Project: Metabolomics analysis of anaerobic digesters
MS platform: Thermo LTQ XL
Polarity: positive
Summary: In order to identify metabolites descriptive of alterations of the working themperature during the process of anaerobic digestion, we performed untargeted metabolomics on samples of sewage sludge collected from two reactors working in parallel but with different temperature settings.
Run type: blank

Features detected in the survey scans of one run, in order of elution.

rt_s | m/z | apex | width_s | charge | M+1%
1195 | 146.095 | 1.2e4 | 20 | - | -
1195 | 302.305 | 1.1e4 | 18 | - | -
1195 | 194.677 | 7.7e3 | 36 | - | -
1195 | 139.990 | 7.6e3 | 8 | - | -
1196 | 146.094 | 2.8e4 | 11 | - | -
1196 | 406.202 | 1.1e4 | 26 | - | -
1196 | 270.094 | 6.6e3 | 25 | - | -
1196 | 166.106 | 2.7e5 | 22 | - | -
1197 | 157.974 | 6.2e3 | 9 | - | -
1198 | 141.005 | 7.8e3 | 14 | - | -
1199 | 285.974 | 6.2e3 | 6 | - | -
1199 | 330.336 | 6.2e3 | 4 | - | -
1200 | 325.072 | 2.1e4 | 5 | - | -
1201 | 164.107 | 9.3e4 | 12 | - | -
1201 | 104.107 | 8.9e3 | 7 | - | -
1202 | 118.086 | 2.7e4 | 29 | - | -
1202 | 243.287 | 1.0e4 | 33 | - | -
1202 | 98.975 | 8.8e3 | 21 | - | -
1203 | 101.071 | 3.8e4 | 35 | - | -
1203 | 268.103 | 2.0e4 | 13 | - | -
1203 | 164.125 | 1.5e4 | 20 | - | -
1203 | 164.140 | 1.2e4 | 10 | - | -
1203 | 164.093 | 8.0e3 | 14 | - | -
1204 | 256.973 | 1.1e4 | 7 | - | -
1204 | 286.128 | 1.1e4 | 38 | - | -
1204 | 83.060 | 9.6e3 | 35 | - | -
1205 | 325.073 | 2.4e4 | 24 | - | -
1205 | 66.150 | 1.2e4 | 39 | - | -
1205 | 120.966 | 1.1e4 | 22 | - | -
1205 | 222.151 | 9.3e3 | 14 | - | -
1205 | 195.122 | 7.0e3 | 11 | - | -
1206 | 144.982 | 5.0e4 | 76 | - | -
1206 | 112.895 | 1.8e4 | 66 | - | -
1206 | 100.112 | 9.4e3 | 19 | - | -
1206 | 124.095 | 8.9e3 | 6 | - | -
1206 | 164.082 | 8.0e3 | 7 | - | -
1206 | 194.117 | 7.8e3 | 40 | - | -
1206 | 164.085 | 6.0e3 | 10 | - | -
1206 | 370.332 | 5.7e3 | 9 | - | -
1207 | 267.171 | 1.1e4 | 5 | - | -
